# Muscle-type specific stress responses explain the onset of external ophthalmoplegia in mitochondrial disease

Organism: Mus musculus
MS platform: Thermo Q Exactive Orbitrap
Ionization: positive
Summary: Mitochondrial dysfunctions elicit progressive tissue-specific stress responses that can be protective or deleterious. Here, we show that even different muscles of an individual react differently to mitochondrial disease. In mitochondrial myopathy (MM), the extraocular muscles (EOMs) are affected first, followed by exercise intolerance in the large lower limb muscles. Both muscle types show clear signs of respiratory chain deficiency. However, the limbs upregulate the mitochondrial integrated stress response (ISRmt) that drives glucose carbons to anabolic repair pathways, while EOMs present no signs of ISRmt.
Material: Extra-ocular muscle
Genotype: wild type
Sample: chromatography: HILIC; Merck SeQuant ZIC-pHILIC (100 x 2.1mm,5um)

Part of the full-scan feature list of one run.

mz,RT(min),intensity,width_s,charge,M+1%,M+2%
227.114,11.33,3.7e7,12,1,10,-
216.063,11.33,1.5e7,12,1,6,-
60.081,11.35,3.0e6,8,-,-,-
86.060,11.36,4.7e6,6,1,7,-
104.071,11.38,4.9e7,8,1,4,-
134.045,11.38,2.5e7,7,1,4,-
560.079,11.38,1.1e7,12,1,17,5
87.044,11.40,5.5e6,7,-,-,-
104.071,11.42,5.0e7,14,1,4,-
173.021,11.42,2.4e7,7,1,3,2
86.060,11.42,5.7e6,7,1,5,-
106.050,11.44,1.6e7,12,1,3,1
489.114,11.46,2.1e7,12,1,15,3
276.119,11.48,4.0e6,10,1,12,-
106.086,11.48,3.0e6,7,-,-,-
176.103,11.50,2.4e7,5,-,-,-
76.039,11.50,1.8e7,6,-,-,-
159.076,11.50,4.7e6,5,-,-,-
118.086,11.52,1.9e7,16,-,-,-
156.077,11.54,4.6e6,7,-,-,-
325.043,11.54,3.7e6,10,1,12,3
76.039,11.56,2.2e7,9,1,2,1
106.086,11.56,6.3e6,5,-,-,-
608.089,11.56,3.0e6,12,1,21,6
114.066,11.56,3.0e6,27,-,-,-
212.095,11.58,2.7e7,33,-,-,-
212.043,11.58,8.2e6,9,1,5,-
170.092,11.60,5.8e6,41,-,-,-
176.103,11.62,8.4e7,12,1,7,1
159.076,11.62,2.5e7,7,1,6,1
158.154,11.62,6.4e6,7,-,-,-
156.077,11.62,6.3e6,5,-,-,-
88.112,11.62,2.9e6,10,-,-,-
59.061,11.64,9.9e6,19,-,-,-
137.046,11.67,7.0e6,3,-,-,-
158.154,11.69,1.6e7,5,-,-,-
106.086,11.69,1.3e7,12,-,-,-
156.077,11.69,1.0e7,5,-,-,-
74.097,11.69,7.5e6,8,-,-,-
104.071,11.69,6.7e6,5,-,-,-
118.061,11.69,5.2e6,5,-,-,-
360.150,11.71,4.4e6,21,1,14,4
74.096,11.73,8.4e6,5,-,-,-
118.086,11.75,1.9e7,108,-,-,-
102.128,11.75,8.2e6,16,1,6,-
241.129,11.75,5.9e6,14,1,11,-
88.112,11.75,4.2e6,10,1,6,-
156.077,11.77,1.2e7,7,-,-,-
74.097,11.77,7.6e6,5,-,-,-
137.046,11.79,3.4e7,7,1,6,-
118.061,11.79,9.8e6,7,1,4,-
88.112,11.79,3.5e6,3,1,7,-
158.154,11.81,3.9e7,7,-,-,-
349.054,11.83,8.8e7,13,1,11,2
697.101,11.83,3.9e6,9,1,30,7
146.118,11.85,6.8e6,6,-,-,-
104.071,11.85,3.2e6,8,-,-,-
371.036,11.87,2.2e7,14,1,10,2
74.096,11.87,8.3e6,12,-,-,-
159.157,11.87,5.2e6,10,-,-,-
59.061,11.91,6.3e6,6,-,-,-
399.144,11.93,5.7e6,13,1,15,3
393.018,11.93,5.1e6,15,1,10,3
156.077,11.95,1.8e7,8,-,-,-
146.118,11.95,1.4e7,6,-,-,-
59.061,11.95,6.7e6,21,-,-,-
62.982,11.95,5.0e6,6,-,-,-
234.077,11.95,3.2e6,23,1,8,5
142.026,11.97,7.1e6,13,1,3,1
64.016,11.99,6.9e6,6,-,-,-
164.008,11.99,4.3e6,12,1,3,-
158.154,12.01,8.3e7,16,-,-,-
146.118,12.01,1.6e7,12,1,0,1
185.990,12.01,2.8e6,13,-,-,-
335.074,12.04,4.9e6,11,1,10,4
357.056,12.04,2.9e6,11,1,12,3
159.157,12.06,8.0e6,22,1,4,-
128.953,12.08,4.1e7,7,-,-,-
62.982,12.08,1.1e7,11,-,-,-
74.096,12.10,9.4e6,20,-,-,-
64.016,12.12,1.3e7,8,-,-,-
128.953,12.16,5.3e7,5,-,-,-
132.077,12.16,1.4e7,5,-,-,-
156.077,12.20,2.1e7,15,1,7,1
178.993,12.20,5.9e6,11,1,5,-
200.975,12.20,3.7e6,12,1,6,-
142.948,12.22,2.9e7,20,-,-,-
262.907,12.22,5.8e6,15,-,-,-
183.975,12.22,2.8e6,23,1,4,-
164.930,12.24,3.2e7,23,-,-,-
64.016,12.24,2.0e7,7,-,-,-
284.889,12.24,4.2e6,16,-,-,-
306.871,12.26,3.4e6,17,-,-,-
62.982,12.28,2.4e7,15,-,-,-
168.946,12.28,2.3e7,10,-,-,-
74.096,12.30,8.2e6,5,-,-,-
59.061,12.30,3.7e6,7,-,-,-
64.016,12.34,2.5e7,3,-,-,-
186.912,12.34,1.8e7,24,-,-,-
204.923,12.34,9.2e6,23,-,-,-
248.912,12.34,3.4e6,26,-,-,-
168.946,12.36,3.5e7,5,-,-,-
226.904,12.36,1.3e7,23,-,-,-
266.897,12.36,7.6e6,22,-,-,-
270.894,12.36,3.3e6,24,-,-,-
106.972,12.39,6.2e6,16,-,-,-
105.042,12.39,4.2e6,7,-,-,-
64.016,12.43,3.7e7,8,-,-,-
128.953,12.45,2.3e8,12,-,-,-
168.946,12.45,7.9e7,9,-,-,-
62.982,12.45,3.2e7,10,-,-,-
106.972,12.45,7.0e6,5,-,-,-
74.096,12.47,8.9e6,13,-,-,-
62.982,12.53,3.2e7,12,-,-,-
203.053,12.55,8.0e6,14,1,7,-
64.016,12.57,4.4e7,8,-,-,-
128.953,12.59,2.1e8,8,-,-,-
105.042,12.61,5.9e6,13,-,-,-
128.953,12.65,2.7e8,8,-,-,-
168.946,12.65,8.6e7,21,-,-,-
64.016,12.65,6.1e7,7,-,-,-
62.982,12.65,4.3e7,8,-,-,-
74.096,12.65,1.1e7,21,-,-,-
327.080,12.65,3.1e6,9,1,16,-
83.060,12.65,2.9e6,21,-,-,-
106.972,12.67,9.6e6,9,1,2,-
62.982,12.78,4.1e7,21,-,-,-
106.972,12.78,9.8e6,5,-,-,-
548.865,12.80,9.2e6,51,-,-,-
105.042,12.80,7.2e6,6,1,7,-
64.016,12.84,6.4e7,20,-,-,-
106.972,12.84,9.9e6,8,-,-,-
274.936,12.84,6.9e6,71,-,-,-
716.829,12.84,3.8e6,48,-,-,-
526.883,12.86,1.4e7,58,1,8,-
402.882,12.86,1.1e7,58,1,7,-
74.097,12.86,7.3e6,8,-,-,-
570.847,12.86,3.8e6,51,-,-,-
128.953,12.88,2.5e8,9,-,-,-
252.928,12.90,1.2e7,66,-,-,-
442.901,12.90,4.6e6,60,1,7,-
168.946,12.92,9.3e7,5,1,1,1
234.918,12.92,6.9e7,66,1,2,1
274.910,12.92,4.7e7,72,1,3,2
296.918,12.92,2.8e7,64,-,-,-
318.900,12.92,2.5e7,57,1,4,-
340.882,12.92,2.2e7,63,-,-,-
380.900,12.92,1.7e7,58,-,-,-
212.936,12.92,1.0e7,69,-,-,-
486.864,12.92,7.5e6,52,-,-,-
90.055,12.92,5.7e6,5,-,-,-
446.846,12.92,5.5e6,56,-,-,-
208.938,12.92,3.3e6,64,-,-,-
64.016,12.94,6.4e7,19,-,-,-
464.883,12.94,9.8e6,57,-,-,-
105.042,12.94,7.7e6,15,-,-,-
632.847,12.94,6.2e6,49,1,9,6
610.865,12.94,6.0e6,57,-,-,-
424.864,12.94,5.5e6,55,-,-,-
129.957,12.94,3.1e6,77,-,-,-
168.946,13.05,7.5e7,7,-,-,-
64.016,13.05,5.5e7,6,-,-,-
106.972,13.05,9.4e6,13,-,-,-
380.874,13.05,9.4e6,59,-,-,-
156.077,13.07,5.8e6,8,-,-,-
74.096,13.11,8.1e6,9,1,5,-
105.042,13.11,6.5e6,13,-,-,-
168.946,13.13,7.3e7,21,-,-,-
358.918,13.13,5.9e6,66,-,-,-
694.847,13.13,4.3e6,49,1,11,-
128.949,13.13,2.9e6,7,-,-,-
62.982,13.15,3.7e7,15,-,-,-
128.953,13.19,2.4e8,17,-,-,-
64.016,13.23,4.7e7,8,-,-,-
74.096,13.26,8.6e6,9,-,-,-
64.016,13.32,3.9e7,5,-,-,-
62.982,13.38,3.1e7,10,-,-,-
156.077,13.38,5.5e6,9,1,7,-
164.921,13.40,4.0e6,12,-,-,-
64.016,13.42,3.6e7,10,-,-,-
144.927,13.42,2.8e6,8,-,-,-
156.077,13.48,5.7e6,5,-,-,-
62.982,13.50,2.7e7,8,-,-,-
105.042,13.52,4.4e6,19,-,-,-
62.982,13.59,2.4e7,13,-,-,-
118.086,13.59,1.7e7,55,-,-,-
144.927,13.59,1.6e7,7,-,-,-
74.096,13.59,9.4e6,24,-,-,-
156.077,13.59,6.1e6,6,-,-,-
142.948,13.59,3.1e6,10,-,-,-
64.016,13.61,2.7e7,12,-,-,-
156.077,13.67,4.0e6,5,-,-,-
106.972,13.73,3.9e6,8,-,-,-
62.982,13.75,1.9e7,6,-,-,-
64.016,13.75,1.5e7,7,-,-,-
74.096,13.77,1.1e7,11,-,-,-
62.982,13.79,1.6e7,21,-,-,-
64.016,13.79,1.4e7,11,-,-,-
78.956,13.79,6.2e6,8,-,-,-
290.884,13.79,5.8e6,32,1,3,7
144.927,13.87,3.2e7,15,-,-,-
160.901,13.87,1.1e7,8,-,-,-
250.892,13.91,6.6e6,37,-,-,-
144.927,13.93,3.6e7,11,-,-,-
184.920,13.93,9.0e6,43,1,1,7
64.016,13.93,8.2e6,6,-,-,-
160.901,13.96,1.7e7,5,-,-,-
64.016,13.96,8.7e6,12,-,-,-
306.858,14.00,3.0e6,38,-,-,-
144.927,14.10,3.4e7,24,-,-,-
74.096,14.10,9.6e6,15,-,-,-
78.956,14.12,1.1e7,5,-,-,-
64.016,14.14,6.5e6,6,-,-,-
160.901,14.16,2.4e7,12,-,-,-
78.956,14.16,1.2e7,12,-,-,-
200.894,14.16,5.3e6,35,-,-,-
266.866,14.16,4.6e6,38,-,-,-
162.899,14.16,3.6e6,39,-,-,-
160.901,14.22,2.4e7,14,1,1,1
64.016,14.22,6.4e6,21,-,-,-
176.875,14.24,7.0e6,16,-,-,-
94.930,14.26,4.3e6,40,-,-,-
74.096,14.28,1.0e7,16,-,-,-
78.956,14.30,9.6e6,11,-,-,-
118.086,14.51,1.5e7,19,-,-,-
62.982,14.51,4.8e6,24,-,-,-
74.096,14.59,1.1e7,15,-,-,-
203.150,14.59,8.4e6,18,1,9,-
64.016,14.59,4.5e6,18,-,-,-
78.956,14.61,5.4e6,6,-,-,-
74.096,14.77,9.8e6,6,-,-,-
78.956,14.87,3.7e6,14,-,-,-
118.086,14.91,1.3e7,12,-,-,-
189.160,14.95,3.2e6,15,1,9,-
118.086,15.01,1.2e7,5,-,-,-
62.060,15.07,4.0e6,5,-,-,-
104.107,15.13,9.1e6,7,-,-,-
104.107,15.15,1.6e7,6,-,-,-
62.060,15.19,8.7e6,11,-,-,-
74.097,15.23,1.1e7,8,-,-,-
104.107,15.26,8.7e7,8,1,2,-
118.086,15.26,1.5e7,18,-,-,-
224.128,15.34,4.0e6,287,-,-,-
62.060,15.36,9.8e6,16,-,-,-
118.086,15.42,1.5e7,15,-,-,-
104.107,15.46,2.6e8,12,1,5,-
74.096,15.46,1.4e7,7,-,-,-
74.096,15.52,1.6e7,12,-,-,-
62.060,15.52,5.5e6,13,-,-,-
104.107,15.56,2.8e8,16,1,5,-
118.086,15.60,1.3e7,9,-,-,-
105.111,15.69,1.1e7,5,-,-,-
118.086,15.75,1.4e7,22,-,-,-
74.096,15.77,1.8e7,9,1,5,-
74.096,15.83,1.5e7,5,-,-,-
74.096,15.87,1.6e7,12,-,-,-
74.097,15.99,1.2e7,7,1,4,-
104.107,16.13,1.6e7,5,-,-,-
118.086,16.27,1.4e7,24,1,5,-
74.096,16.27,1.2e7,17,-,-,-
147.113,16.36,2.6e7,11,1,0,1
212.095,16.36,1.7e7,112,1,7,-
246.181,16.36,1.4e7,15,1,11,1
130.086,16.36,6.1e6,15,1,7,-
74.096,16.42,1.2e7,18,-,-,-
74.097,16.74,9.4e6,6,-,-,-
175.119,16.94,3.0e7,7,-,-,-
74.096,16.94,1.1e7,23,-,-,-
112.087,16.96,1.5e7,20,-,-,-
175.119,17.06,4.4e7,15,1,6,-
112.087,17.14,1.7e7,14,-,-,-
118.086,17.14,1.4e7,43,-,-,-
112.087,17.27,1.6e7,29,-,-,-
74.096,17.35,1.1e7,7,1,4,-
74.096,17.49,1.0e7,13,-,-,-
74.097,17.61,1.0e7,6,-,-,-
74.096,17.65,1.0e7,6,-,-,-
112.087,17.77,1.1e7,8,-,-,-
118.086,17.79,1.3e7,8,-,-,-
74.096,17.83,1.1e7,14,1,0,-
112.087,17.91,1.0e7,10,-,-,-
74.096,17.95,1.0e7,6,-,-,-
112.087,18.03,8.2e6,5,-,-,-
74.096,18.05,1.0e7,14,-,-,-
118.086,18.33,1.3e7,20,-,-,-
74.096,18.33,1.1e7,11,1,0,-
112.087,18.33,7.5e6,6,-,-,-
74.096,18.47,1.0e7,4,-,-,-
74.096,18.51,1.0e7,29,-,-,-
112.087,18.56,5.7e6,13,-,-,-
118.086,18.58,1.2e7,13,-,-,-
118.086,18.66,1.2e7,6,-,-,-
74.096,18.66,1.0e7,8,-,-,-
112.087,18.66,5.6e6,31,-,-,-
118.086,19.10,1.3e7,25,-,-,-
74.096,19.10,1.2e7,23,-,-,-
74.097,19.20,1.0e7,7,-,-,-
118.086,19.26,1.2e7,14,-,-,-
74.096,19.26,1.1e7,21,-,-,-
112.087,19.42,3.1e6,27,-,-,-
118.086,19.66,1.3e7,29,-,-,-
60.056,19.66,4.1e6,5,-,-,-
74.096,19.78,1.1e7,12,-,-,-
74.096,19.85,1.1e7,6,1,0,-
74.096,19.97,1.2e7,5,-,-,-
60.056,19.97,6.6e6,19,-,-,-
60.056,20.09,6.7e6,11,-,-,-
74.097,20.21,9.8e6,5,-,-,-
60.056,20.23,6.8e6,6,1,1,-
118.086,20.39,1.5e7,6,-,-,-
74.096,20.39,1.2e7,7,1,4,-
60.056,20.39,6.8e6,15,-,-,-
118.086,20.49,1.1e7,11,-,-,-
74.096,20.53,1.0e7,8,-,-,-
74.096,20.59,1.0e7,10,-,-,-
60.056,20.61,5.3e6,12,-,-,-
118.086,20.65,1.1e7,7,-,-,-
60.056,20.77,3.7e6,8,-,-,-
74.096,20.81,8.5e6,5,-,-,-
74.096,20.85,9.5e6,5,-,-,-
118.086,20.89,1.1e7,15,-,-,-
118.086,21.07,1.0e7,18,-,-,-
74.096,21.20,1.1e7,10,-,-,-
74.097,21.28,1.0e7,5,-,-,-
74.096,21.76,6.8e6,12,-,-,-
74.096,21.82,5.7e6,5,-,-,-
74.096,21.86,5.3e6,5,-,-,-
83.060,22.00,3.2e6,23,-,-,-
74.096,22.10,4.7e6,13,-,-,-
118.086,22.10,2.9e6,7,-,-,-
74.096,22.22,5.0e6,7,-,-,-
83.060,22.24,3.4e6,22,-,-,-
118.086,22.24,2.8e6,24,-,-,-
83.060,22.72,3.8e6,16,-,-,-
74.096,22.78,5.7e6,6,-,-,-
118.086,22.78,2.9e6,23,-,-,-
83.060,22.84,4.2e6,12,-,-,-
74.096,22.86,4.9e6,11,-,-,-
74.096,23.02,4.5e6,11,-,-,-
83.060,23.18,2.9e6,11,-,-,-
83.060,23.24,3.3e6,13,-,-,-
74.096,23.42,5.1e6,7,-,-,-
83.060,23.42,4.2e6,8,-,-,-
74.096,23.62,4.4e6,8,-,-,-
83.060,23.72,3.2e6,6,-,-,-
